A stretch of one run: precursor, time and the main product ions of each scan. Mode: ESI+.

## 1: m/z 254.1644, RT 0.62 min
m/e	Rel. Int.
83.054	0.04
98.060	0.12
99.064	0.03
125.072	0.06
148.989	0.03
154.073	0.03
167.117	0.27
194.135	0.06
195.113	1.00
196.114	0.15
203.943	0.03
234.957	0.04
236.949	0.04
254.163	0.04

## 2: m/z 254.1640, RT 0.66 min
m/e	Rel. Int.
70.060	0.03
98.060	0.19
125.071	0.09
150.096	0.05
154.073	0.04
167.119	0.14
168.123	0.03
194.126	0.11
195.112	1.00
196.119	0.07
198.929	0.04
234.950	0.12
235.958	0.03
254.164	0.07

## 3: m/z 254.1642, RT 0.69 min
m/e	Rel. Int.
98.061	0.04
122.093	0.07
125.071	0.14
154.071	0.04
167.116	0.33
173.949	0.03
194.127	0.07
195.113	1.00
196.120	0.06
198.922	0.03
212.970	0.03
236.948	0.03
245.072	0.02
254.167	0.05

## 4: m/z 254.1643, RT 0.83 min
m/e	Rel. Int.
98.053	0.16
122.092	0.08
125.068	0.29
126.073	0.08
154.073	0.11
165.054	0.09
167.118	0.36
193.095	0.15
195.111	1.00
196.123	0.13
197.116	0.08
216.942	0.14
234.949	0.25
240.029	0.09

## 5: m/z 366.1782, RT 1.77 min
m/e	Rel. Int.
70.065	0.11
91.051	0.09
96.082	0.11
119.048	0.16
136.075	0.25
137.077	0.18
157.055	0.09
166.061	0.19
167.054	0.15
203.109	1.00
204.098	0.14
233.149	0.09
234.127	0.13
251.150	0.26

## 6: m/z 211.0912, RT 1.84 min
m/e	Rel. Int.
84.959	0.04
98.040	0.05
153.030	0.05
167.050	0.04
168.067	0.67
169.064	0.12
183.091	0.17
184.088	0.06
192.997	0.04
193.077	0.05
196.066	0.38
197.068	0.10
198.081	0.04
211.088	1.00

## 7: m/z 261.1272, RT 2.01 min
m/e	Rel. Int.
91.057	0.16
98.059	0.23
107.048	1.00
108.052	0.15
113.067	0.16
135.062	0.12
136.076	0.53
148.049	0.11
154.074	0.44
155.080	0.42
186.092	0.12
188.106	0.25
233.135	0.16
244.175	0.11

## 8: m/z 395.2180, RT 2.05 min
m/e	Rel. Int.
70.063	0.21
110.071	0.58
155.093	0.39
168.090	0.16
176.083	0.23
181.104	0.28
199.112	0.32
217.116	0.41
227.104	0.17
244.160	0.30
249.104	0.31
266.126	1.00
328.150	0.18
339.205	0.22

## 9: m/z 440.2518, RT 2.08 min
m/e	Rel. Int.
70.062	0.14
167.085	0.30
184.109	0.21
195.070	0.16
196.060	0.24
211.145	0.29
212.104	1.00
213.103	0.22
229.150	0.35
230.111	0.22
231.118	0.17
308.158	0.22
310.141	0.11
327.172	0.24

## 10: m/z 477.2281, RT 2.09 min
m/e	Rel. Int.
140.003	0.12
167.083	0.16
197.127	0.24
201.134	0.12
215.133	0.25
229.153	0.33
235.062	0.20
237.120	0.25
238.138	0.13
263.058	0.25
280.131	0.19
293.101	0.13
378.128	1.00
379.130	0.28

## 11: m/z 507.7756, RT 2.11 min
m/e	Rel. Int.
110.072	0.27
155.091	0.21
217.117	1.00
235.119	0.21
246.118	0.13
266.126	0.39
295.148	0.15
314.173	0.49
315.172	0.26
328.178	0.15
345.168	0.35
346.152	0.23
363.183	0.31
474.211	0.34

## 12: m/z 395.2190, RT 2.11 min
m/e	Rel. Int.
86.099	0.18
110.071	0.93
111.078	0.15
155.093	1.00
156.098	0.27
178.129	0.18
217.117	0.37
249.096	0.60
250.093	0.15
266.127	0.75
302.165	0.16
314.171	0.23
327.149	0.25
363.174	0.20

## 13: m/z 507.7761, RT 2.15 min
m/e	Rel. Int.
110.072	0.23
181.100	0.16
191.083	0.20
208.107	0.16
217.118	1.00
235.120	0.15
246.127	0.14
266.125	0.35
314.173	0.47
345.165	0.21
346.151	0.19
363.177	0.36
473.221	0.15
474.208	0.38

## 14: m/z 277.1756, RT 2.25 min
m/e	Rel. Int.
70.062	0.28
84.043	0.38
86.096	0.34
130.049	0.27
137.072	0.14
147.077	0.32
169.135	0.43
183.150	1.00
184.150	0.27
197.127	0.23
211.147	0.55
212.150	0.24
227.104	0.25
244.135	0.30

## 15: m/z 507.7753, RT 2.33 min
m/e	Rel. Int.
110.071	0.25
191.086	0.16
199.105	0.17
217.119	1.00
237.120	0.23
246.121	0.39
266.127	0.49
314.171	0.58
315.173	0.28
329.176	0.18
345.162	0.28
346.153	0.19
363.180	0.46
474.206	0.43

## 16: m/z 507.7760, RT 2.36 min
m/e	Rel. Int.
181.096	0.36
191.081	0.41
217.120	1.00
235.119	0.58
237.117	0.44
266.124	0.68
267.120	0.41
314.174	0.81
328.179	0.35
345.166	0.32
346.151	0.33
363.183	0.35
473.218	0.36
474.214	0.51

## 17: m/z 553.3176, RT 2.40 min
m/e	Rel. Int.
183.142	0.24
184.114	0.11
195.075	0.25
211.144	0.16
212.107	0.70
229.156	0.70
230.116	1.00
244.131	0.30
267.139	0.18
307.196	0.12
309.148	0.23
325.188	0.33
343.201	0.17
440.245	0.29

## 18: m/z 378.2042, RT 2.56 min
m/e	Rel. Int.
70.062	0.36
86.094	0.51
115.059	0.19
122.057	0.31
139.046	0.27
156.076	0.18
157.063	0.38
167.081	0.69
184.105	0.23
212.101	1.00
229.153	0.53
263.141	0.18
280.164	0.18
309.152	0.38

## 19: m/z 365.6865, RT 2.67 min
m/e	Rel. Int.
147.112	0.70
158.103	0.12
167.082	1.00
168.090	0.15
171.070	0.12
193.086	0.13
200.102	0.10
209.128	0.11
217.136	0.40
226.154	0.16
227.104	0.09
244.166	0.32
245.129	0.16
254.166	0.12

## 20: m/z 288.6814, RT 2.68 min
m/e	Rel. Int.
110.071	1.00
115.055	0.07
116.069	0.27
134.071	0.09
137.010	0.08
155.090	0.10
158.087	0.10
167.157	0.13
174.042	0.11
175.052	0.07
178.132	0.22
206.128	0.07
210.115	0.08
223.158	0.45

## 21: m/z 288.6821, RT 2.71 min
m/e	Rel. Int.
70.064	0.13
95.060	0.09
110.072	1.00
116.071	0.17
139.114	0.07
156.999	0.07
178.134	0.56
193.140	0.07
206.124	0.08
223.158	0.65
224.166	0.14
233.138	0.07
251.152	0.32
252.158	0.07

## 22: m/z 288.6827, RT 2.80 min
m/e	Rel. Int.
70.060	0.07
83.061	0.07
84.080	0.06
95.061	0.10
110.071	1.00
116.069	0.13
178.135	0.50
184.170	0.08
206.125	0.07
223.156	0.34
224.157	0.06
233.147	0.05
251.150	0.06
286.169	0.07

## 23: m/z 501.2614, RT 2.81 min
m/e	Rel. Int.
136.085	0.14
155.085	0.17
183.152	0.29
213.084	0.52
229.093	0.21
230.113	1.00
231.121	0.19
233.134	0.21
245.123	0.19
261.122	0.23
301.182	0.14
337.224	0.30
365.222	0.13
484.314	0.15

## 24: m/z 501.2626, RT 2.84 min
m/e	Rel. Int.
120.081	0.16
136.075	0.12
155.082	0.21
183.149	0.27
213.087	0.27
217.135	0.13
229.100	0.27
230.114	1.00
231.119	0.17
233.128	0.28
240.169	0.15
252.134	0.25
261.125	0.19
337.221	0.37

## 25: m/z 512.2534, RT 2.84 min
m/e	Rel. Int.
120.079	0.29
136.075	0.88
147.043	0.27
203.034	0.19
217.135	1.00
218.136	0.19
230.113	0.63
233.132	0.30
245.122	0.21
309.664	0.24
337.220	0.20
359.205	0.52
430.708	0.19
502.268	0.20

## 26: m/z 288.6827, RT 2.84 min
m/e	Rel. Int.
70.063	0.16
95.055	0.14
110.071	1.00
111.073	0.06
116.071	0.18
178.135	0.24
179.141	0.15
193.139	0.06
223.152	0.51
224.160	0.06
231.088	0.06
251.151	0.08
252.155	0.10
270.185	0.08

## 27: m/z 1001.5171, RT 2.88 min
m/e	Rel. Int.
155.082	0.17
230.117	0.81
245.130	0.21
252.136	0.29
261.127	0.23
337.221	1.00
338.221	0.17
365.217	0.62
366.214	0.21
390.177	0.23
484.281	0.17
594.325	0.68
772.401	0.19
1001.523	0.51

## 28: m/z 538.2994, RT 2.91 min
m/e	Rel. Int.
89.061	0.10
169.141	0.09
181.040	0.11
183.147	0.09
215.136	0.15
227.104	0.09
229.138	0.12
267.162	0.10
326.107	0.12
341.183	0.11
358.167	0.12
400.674	0.11
536.277	0.09
538.300	1.00

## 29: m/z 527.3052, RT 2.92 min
m/e	Rel. Int.
70.062	0.07
127.087	0.27
155.083	0.29
189.060	0.05
217.139	0.07
229.155	1.00
230.159	0.10
274.158	0.10
284.134	0.08
302.151	0.08
361.141	0.05
367.931	0.05
398.177	0.06
442.663	0.05

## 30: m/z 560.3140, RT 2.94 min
m/e	Rel. Int.
102.064	0.08
151.999	0.07
195.131	0.09
231.105	0.07
245.090	0.08
263.031	0.08
326.210	0.09
361.199	0.12
398.139	0.07
399.705	0.09
440.226	0.08
557.829	0.08
558.294	0.08
560.310	1.00

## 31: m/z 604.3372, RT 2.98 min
m/e	Rel. Int.
89.061	0.12
116.069	0.22
167.089	0.10
217.134	1.00
218.144	0.10
243.079	0.08
245.131	0.36
257.098	0.10
263.144	0.09
264.139	0.09
312.139	0.10
340.139	0.33
456.148	0.09
604.337	0.34

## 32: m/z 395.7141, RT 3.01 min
m/e	Rel. Int.
70.061	0.24
119.048	0.20
136.074	1.00
137.080	0.15
155.083	0.26
217.138	0.54
229.151	0.37
230.157	0.20
233.127	0.51
245.132	0.46
246.121	0.17
261.127	0.21
372.211	0.18
391.184	0.15

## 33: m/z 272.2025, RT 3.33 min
m/e	Rel. Int.
103.058	0.05
146.063	0.07
159.069	0.35
160.064	0.09
172.069	0.30
173.078	0.10
183.061	0.04
184.075	0.19
185.081	0.13
186.083	0.11
200.074	0.08
226.892	0.09
270.184	0.54
272.200	1.00

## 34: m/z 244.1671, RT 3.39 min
m/e	Rel. Int.
130.071	0.13
148.088	0.05
149.004	0.07
158.062	0.07
159.064	0.29
160.064	0.05
169.083	0.06
172.079	0.05
173.085	0.14
174.064	0.12
175.061	0.09
184.076	0.09
225.120	0.05
244.170	1.00

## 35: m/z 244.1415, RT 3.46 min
m/e	Rel. Int.
130.066	0.10
144.044	0.20
158.063	0.11
159.069	1.00
160.067	0.11
172.080	0.30
176.066	0.11
184.073	0.22
196.081	0.11
197.082	0.11
198.087	0.12
212.108	0.11
217.106	0.10
242.160	0.12

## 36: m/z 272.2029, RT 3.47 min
m/e	Rel. Int.
146.058	0.05
158.063	0.07
159.068	0.66
172.075	0.16
173.075	0.06
175.067	0.12
184.076	0.38
185.083	0.11
186.082	0.11
198.087	0.12
200.120	0.05
201.068	0.06
270.185	0.53
272.203	1.00

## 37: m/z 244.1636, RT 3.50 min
m/e	Rel. Int.
147.066	0.16
159.068	1.00
172.082	0.39
173.059	0.11
176.069	0.13
184.075	0.28
185.082	0.33
186.084	0.14
187.102	0.10
188.080	0.10
200.066	0.11
212.106	0.26
213.087	0.11
242.151	0.16

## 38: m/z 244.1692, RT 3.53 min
m/e	Rel. Int.
93.069	0.08
95.085	0.17
130.066	0.13
136.026	0.09
158.065	0.15
159.069	0.63
160.074	0.12
172.077	0.37
175.058	0.09
184.074	0.35
185.082	0.17
231.078	0.10
242.153	0.19
244.171	1.00

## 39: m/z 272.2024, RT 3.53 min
m/e	Rel. Int.
159.067	0.34
160.079	0.07
164.105	0.03
172.075	0.19
174.064	0.04
175.057	0.06
181.134	0.04
184.076	0.23
185.083	0.15
186.084	0.15
187.049	0.04
209.930	0.04
270.180	0.31
272.202	1.00

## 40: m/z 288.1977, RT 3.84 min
m/e	Rel. Int.
159.068	0.75
160.074	0.26
162.058	0.11
172.081	0.15
175.061	0.34
183.068	0.12
184.075	0.36
185.079	0.13
198.091	0.36
212.105	0.11
268.163	0.12
270.186	1.00
271.191	0.22
286.182	0.76

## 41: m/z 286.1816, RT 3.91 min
m/e	Rel. Int.
159.067	0.59
160.070	0.13
162.053	0.10
172.075	0.12
174.053	0.11
175.060	0.20
184.075	0.59
185.081	0.10
198.091	0.37
199.099	0.17
240.138	0.15
240.229	0.23
284.194	0.15
286.182	1.00

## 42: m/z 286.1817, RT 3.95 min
m/e	Rel. Int.
158.062	0.19
159.068	0.77
160.074	0.17
162.054	0.49
172.073	0.37
173.085	0.14
175.063	0.60
176.071	0.13
183.070	0.15
184.077	0.33
185.082	0.14
186.063	0.20
198.092	0.38
286.181	1.00

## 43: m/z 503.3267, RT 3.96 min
m/e	Rel. Int.
153.133	0.03
159.082	0.04
197.066	0.03
244.171	1.00
245.173	0.15
258.153	0.07
260.166	0.45
261.164	0.15
295.178	0.03
329.072	0.03
347.975	0.04
375.243	0.04
379.130	0.04
479.292	0.04

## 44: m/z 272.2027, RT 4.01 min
m/e	Rel. Int.
130.060	0.02
159.068	0.46
160.073	0.04
162.052	0.02
168.081	0.05
172.075	0.23
173.076	0.03
184.076	0.24
185.083	0.22
186.090	0.07
188.073	0.02
198.094	0.04
270.186	0.41
272.201	1.00

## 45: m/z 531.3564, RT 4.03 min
m/e	Rel. Int.
211.133	0.05
217.130	0.05
260.163	0.69
261.168	0.14
270.185	1.00
271.185	0.14
272.201	0.84
273.202	0.18
305.829	0.05
316.669	0.06
375.328	0.05
404.716	0.06
528.688	0.05
529.127	0.05

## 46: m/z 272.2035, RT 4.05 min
m/e	Rel. Int.
146.053	0.01
158.060	0.03
159.068	0.52
160.072	0.09
168.078	0.04
172.077	0.21
173.083	0.08
175.063	0.03
184.076	0.29
185.082	0.18
186.089	0.08
198.090	0.03
270.186	0.44
272.202	1.00

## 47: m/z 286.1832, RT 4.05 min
m/e	Rel. Int.
158.061	0.12
159.068	0.62
160.069	0.14
162.052	0.23
172.074	0.32
175.062	0.31
184.076	0.32
185.082	0.09
198.092	0.33
212.109	0.08
240.135	0.16
240.240	0.10
284.202	0.10
286.179	1.00

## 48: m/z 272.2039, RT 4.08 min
m/e	Rel. Int.
130.068	0.02
158.059	0.02
159.068	0.45
160.073	0.05
168.083	0.06
172.076	0.24
173.080	0.06
184.076	0.31
185.082	0.20
186.089	0.09
198.092	0.04
199.097	0.02
270.187	0.37
272.202	1.00

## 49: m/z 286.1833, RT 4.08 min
m/e	Rel. Int.
156.081	0.11
158.058	0.23
159.069	0.52
162.057	0.23
172.076	0.15
173.079	0.09
175.063	0.41
183.070	0.15
184.076	0.46
185.083	0.09
198.091	0.45
200.071	0.10
240.139	0.13
286.181	1.00

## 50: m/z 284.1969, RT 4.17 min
m/e	Rel. Int.
158.060	0.26
159.068	0.92
160.078	0.30
162.056	0.34
172.078	0.50
175.062	0.34
183.068	0.48
184.075	0.75
186.058	0.54
198.093	1.00
202.089	0.27
212.109	0.27
240.142	0.36
284.200	0.58

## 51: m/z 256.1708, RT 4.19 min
m/e	Rel. Int.
130.061	0.15
146.061	0.34
147.068	0.43
159.067	0.35
172.074	0.28
173.080	0.13
174.054	0.15
175.065	0.64
184.077	0.36
185.083	0.24
186.054	1.00
188.071	0.13
189.077	0.12
202.089	0.20

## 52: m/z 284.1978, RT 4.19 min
m/e	Rel. Int.
146.061	0.24
158.060	0.31
159.069	0.75
160.075	0.27
168.081	0.18
172.076	0.43
175.065	0.18
183.065	0.30
184.075	0.75
185.081	0.30
186.059	0.18
198.090	1.00
212.107	0.44
244.167	0.17

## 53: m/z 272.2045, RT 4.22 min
m/e	Rel. Int.
130.065	0.02
158.060	0.03
159.068	0.52
160.071	0.07
168.081	0.05
172.076	0.22
173.082	0.05
175.060	0.02
184.076	0.30
185.083	0.21
186.089	0.09
198.091	0.05
270.186	0.40
272.202	1.00

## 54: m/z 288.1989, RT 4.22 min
m/e	Rel. Int.
158.059	0.06
159.068	0.36
160.072	0.09
162.055	0.11
172.076	0.11
175.062	0.22
176.069	0.04
184.076	0.14
185.084	0.06
186.086	0.09
188.071	0.04
198.091	0.21
286.183	0.36
288.196	1.00

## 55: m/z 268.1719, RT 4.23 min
m/e	Rel. Int.
145.055	0.02
158.068	0.03
159.068	0.57
160.073	0.05
168.082	0.20
170.064	0.04
172.075	0.27
173.083	0.04
184.076	1.00
185.083	0.65
186.091	0.15
198.090	0.16
199.091	0.04
214.116	0.03

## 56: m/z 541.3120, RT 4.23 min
m/e	Rel. Int.
146.062	0.06
179.141	0.06
211.105	0.06
270.186	1.00
271.190	0.20
272.205	0.54
273.208	0.19
284.201	0.10
286.185	0.14
321.187	0.09
354.089	0.07
370.773	0.07
395.473	0.09
401.210	0.13

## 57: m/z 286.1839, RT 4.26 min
m/e	Rel. Int.
158.061	0.12
159.068	0.52
160.070	0.07
162.056	0.28
172.076	0.13
175.063	0.19
183.068	0.08
184.075	0.28
185.081	0.11
186.085	0.16
188.070	0.07
198.091	0.32
199.096	0.06
286.182	1.00

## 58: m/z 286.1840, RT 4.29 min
m/e	Rel. Int.
146.055	0.10
158.060	0.23
159.068	0.90
160.074	0.15
162.055	0.29
172.076	0.26
175.062	0.32
183.067	0.18
184.075	0.46
185.083	0.12
186.088	0.24
188.070	0.13
198.092	0.38
286.182	1.00

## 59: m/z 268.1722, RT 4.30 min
m/e	Rel. Int.
158.058	0.03
159.068	0.37
160.076	0.02
168.083	0.14
172.076	0.23
173.082	0.02
184.076	1.00
185.084	0.67
186.090	0.19
198.090	0.11

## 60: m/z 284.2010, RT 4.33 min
m/e	Rel. Int.
158.059	0.22
159.069	0.40
160.074	0.32
162.054	0.45
172.077	0.23
175.062	0.22
183.069	0.24
184.075	0.63
185.081	0.24
186.057	0.42
198.091	1.00
199.095	0.27
212.104	0.24
284.199	0.32

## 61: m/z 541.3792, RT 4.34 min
m/e	Rel. Int.
139.889	0.02
270.033	0.02
270.186	1.00
271.189	0.15
272.201	0.80
273.205	0.17
274.177	0.04
284.201	0.02
410.352	0.03
439.651	0.02

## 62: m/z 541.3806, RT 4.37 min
m/e	Rel. Int.
159.074	0.02
185.087	0.03
270.187	1.00
271.188	0.21
272.201	0.98
273.205	0.13

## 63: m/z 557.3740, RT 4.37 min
m/e	Rel. Int.
162.062	0.03
172.071	0.04
257.234	0.04
270.186	1.00
271.189	0.25
272.203	0.63
273.208	0.11
284.203	0.05
286.182	0.40
287.185	0.11
288.198	0.58
289.195	0.10
298.218	0.09
299.221	0.03

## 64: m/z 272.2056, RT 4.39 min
m/e	Rel. Int.
158.062	0.01
159.070	0.29
160.072	0.06
168.082	0.04
172.077	0.20
173.081	0.04
174.086	0.01
175.063	0.01
184.077	0.27
185.083	0.15
186.090	0.07
198.092	0.02
270.188	0.32
272.205	1.00

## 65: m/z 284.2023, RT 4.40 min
m/e	Rel. Int.
158.059	0.32
159.068	1.00
162.053	0.37
172.073	0.27
174.058	0.14
175.063	0.52
183.070	0.26
184.076	0.62
185.087	0.28
186.055	0.41
188.072	0.16
198.094	0.92
212.109	0.24
284.202	0.35

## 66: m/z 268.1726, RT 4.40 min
m/e	Rel. Int.
158.060	0.03
159.069	0.34
160.074	0.03
168.081	0.15
170.065	0.02
172.076	0.18
173.082	0.03
184.077	1.00
185.084	0.55
186.092	0.14
198.093	0.09

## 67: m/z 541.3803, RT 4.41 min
m/e	Rel. Int.
160.072	0.03
166.022	0.02
270.187	1.00
271.191	0.19
272.201	0.86
273.206	0.18
274.194	0.02

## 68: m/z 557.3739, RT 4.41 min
m/e	Rel. Int.
159.069	0.06
162.054	0.07
256.182	0.04
270.186	1.00
271.192	0.19
272.201	0.75
273.205	0.25
284.200	0.07
286.179	0.40
288.195	0.61
289.199	0.11
298.214	0.07
299.133	0.04
439.344	0.03

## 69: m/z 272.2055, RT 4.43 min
m/e	Rel. Int.
130.066	0.01
158.061	0.02
159.069	0.34
160.072	0.07
168.080	0.02
172.077	0.21
173.081	0.04
184.077	0.25
185.084	0.14
186.090	0.06
198.092	0.03
199.096	0.01
270.188	0.41
272.204	1.00

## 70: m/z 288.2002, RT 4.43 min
m/e	Rel. Int.
158.060	0.06
159.069	0.33
160.073	0.06
162.057	0.10
172.076	0.10
175.064	0.11
183.068	0.03
184.077	0.13
185.079	0.03
186.086	0.10
188.070	0.03
198.092	0.13
286.182	0.32
288.198	1.00

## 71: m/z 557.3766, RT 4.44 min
m/e	Rel. Int.
162.046	0.03
185.081	0.04
198.094	0.05
270.186	1.00
271.192	0.20
272.202	0.67
273.207	0.12
284.199	0.04
286.182	0.76
287.182	0.09
288.195	0.37
289.196	0.11
298.217	0.07
391.326	0.04

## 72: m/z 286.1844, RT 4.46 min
m/e	Rel. Int.
158.060	0.15
159.068	0.49
162.055	0.19
172.076	0.15
175.064	0.17
183.069	0.16
184.076	0.35
185.083	0.16
188.072	0.09
198.091	0.41
199.096	0.07
212.107	0.09
240.139	0.08
286.182	1.00

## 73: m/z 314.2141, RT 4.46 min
m/e	Rel. Int.
158.064	0.16
159.069	0.60
162.056	0.16
172.076	0.53
175.059	0.17
176.068	0.18
184.077	0.23
186.085	0.12
196.076	0.12
198.094	0.13
199.096	0.12
268.267	0.14
296.202	0.15
314.212	1.00

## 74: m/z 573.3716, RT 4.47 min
m/e	Rel. Int.
159.070	0.05
160.072	0.04
162.048	0.04
172.079	0.04
228.142	0.04
272.201	0.10
284.148	0.04
286.180	1.00
287.187	0.17
288.196	0.74
289.202	0.07
290.204	0.07
310.168	0.04
314.207	0.07

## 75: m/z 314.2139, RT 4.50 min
m/e	Rel. Int.
158.059	0.13
159.070	0.24
162.054	0.11
172.074	0.26
175.063	0.16
176.071	0.13
184.074	0.14
186.092	0.11
188.070	0.12
198.089	0.09
202.090	0.10
216.102	0.08
296.201	0.10
314.211	1.00

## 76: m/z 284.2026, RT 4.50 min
m/e	Rel. Int.
146.061	0.24
158.060	0.17
159.068	0.93
160.075	0.20
172.078	0.42
174.051	0.21
175.064	0.39
183.070	0.27
184.075	0.60
185.082	0.24
186.060	0.65
198.091	0.72
240.141	0.18
284.201	1.00

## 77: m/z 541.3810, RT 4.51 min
m/e	Rel. Int.
270.186	1.00
271.189	0.23
272.202	0.48
273.204	0.11

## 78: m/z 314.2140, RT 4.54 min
m/e	Rel. Int.
159.069	0.33
160.073	0.14
162.054	0.12
172.075	0.24
174.058	0.08
175.061	0.16
176.072	0.07
183.069	0.13
184.074	0.15
196.080	0.08
199.100	0.08
210.097	0.07
268.266	0.08
314.211	1.00

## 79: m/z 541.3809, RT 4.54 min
m/e	Rel. Int.
185.086	0.02
270.188	1.00
271.189	0.21
272.203	0.90
273.205	0.12

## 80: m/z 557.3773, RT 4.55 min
m/e	Rel. Int.
159.070	0.03
186.102	0.02
270.188	0.60
271.192	0.15
272.202	1.00
273.204	0.20
284.201	0.11
285.207	0.04
286.196	0.04
288.198	0.31
289.197	0.06
355.025	0.02
403.461	0.03

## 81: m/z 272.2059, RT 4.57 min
m/e	Rel. Int.
130.065	0.01
158.061	0.01
159.070	0.30
160.074	0.05
168.081	0.01
172.078	0.22
173.082	0.04
184.077	0.10
185.083	0.05
186.091	0.04
198.092	0.01
270.188	0.10
272.205	1.00

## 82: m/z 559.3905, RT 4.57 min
m/e	Rel. Int.
270.187	0.25
271.185	0.09
272.202	1.00
273.205	0.17
288.196	0.86
289.201	0.12
298.211	0.03

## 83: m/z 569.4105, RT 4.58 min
m/e	Rel. Int.
159.064	0.05
173.085	0.04
258.247	0.04
270.189	0.30
272.202	0.56
273.205	0.13
282.193	0.05
284.199	0.10
296.201	0.09
298.218	1.00
299.226	0.05
300.206	0.04
301.202	0.05
357.094	0.05

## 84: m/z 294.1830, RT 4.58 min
m/e	Rel. Int.
130.064	0.15
158.057	0.17
159.069	1.00
172.082	0.53
184.077	0.35
185.086	0.18
186.087	0.13
196.075	0.18
198.087	0.31
210.094	0.23
211.096	0.20
212.104	0.26
224.107	0.24
291.202	0.21

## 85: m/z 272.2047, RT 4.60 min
m/e	Rel. Int.
130.064	0.01
158.060	0.01
159.069	0.32
160.075	0.03
168.084	0.01
172.076	0.14
173.083	0.03
175.063	0.03
184.077	0.16
185.083	0.10
186.088	0.05
198.095	0.01
270.187	0.15
272.204	1.00

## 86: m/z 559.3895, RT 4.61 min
m/e	Rel. Int.
162.055	0.13
262.175	0.06
268.268	0.07
270.187	0.64
271.196	0.18
272.203	1.00
273.209	0.17
274.205	0.10
286.180	0.06
287.194	0.06
288.196	0.97
289.200	0.15
298.216	0.18
299.222	0.07

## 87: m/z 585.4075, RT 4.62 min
m/e	Rel. Int.
159.066	0.04
173.085	0.03
184.080	0.03
203.134	0.02
270.183	0.06
288.195	0.53
289.204	0.12
296.203	0.17
297.210	0.03
298.217	1.00
299.226	0.22
300.218	0.03
314.215	0.07
422.659	0.03

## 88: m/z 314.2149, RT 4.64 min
m/e	Rel. Int.
158.060	0.11
159.069	0.44
160.072	0.14
162.056	0.21
172.076	0.32
175.064	0.10
176.067	0.09
183.067	0.08
184.076	0.15
186.092	0.09
188.074	0.09
216.102	0.11
296.202	0.10
314.211	1.00

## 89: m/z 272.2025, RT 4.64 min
m/e	Rel. Int.
130.064	0.02
158.058	0.02
159.068	0.39
160.074	0.04
168.085	0.03
172.076	0.15
173.078	0.06
175.060	0.09
184.077	0.23
185.083	0.22
186.077	0.05
188.068	0.02
270.187	0.27
272.201	1.00

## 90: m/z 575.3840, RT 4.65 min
m/e	Rel. Int.
188.093	0.04
261.082	0.03
282.076	0.03
284.694	0.04
286.190	0.16
287.187	0.05
288.198	1.00
289.200	0.20
290.201	0.04
298.241	0.03
299.220	0.04
314.212	0.12
317.112	0.03
374.181	0.04

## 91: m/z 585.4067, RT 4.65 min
m/e	Rel. Int.
172.077	0.03
183.078	0.03
199.165	0.03
234.151	0.04
272.206	0.04
288.199	0.17
289.196	0.08
296.201	0.16
297.207	0.04
298.220	1.00
299.216	0.16
303.215	0.05
314.220	0.16
325.220	0.03

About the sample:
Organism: Pseudomonas aeruginosa
Mass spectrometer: microTOF LC
Preparation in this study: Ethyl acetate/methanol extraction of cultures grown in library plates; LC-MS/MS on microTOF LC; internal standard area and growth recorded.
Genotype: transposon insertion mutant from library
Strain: PA14
Extract: ethyl acetate/methanol
Dataset: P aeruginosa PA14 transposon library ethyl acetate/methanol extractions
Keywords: proteomics
MassIVE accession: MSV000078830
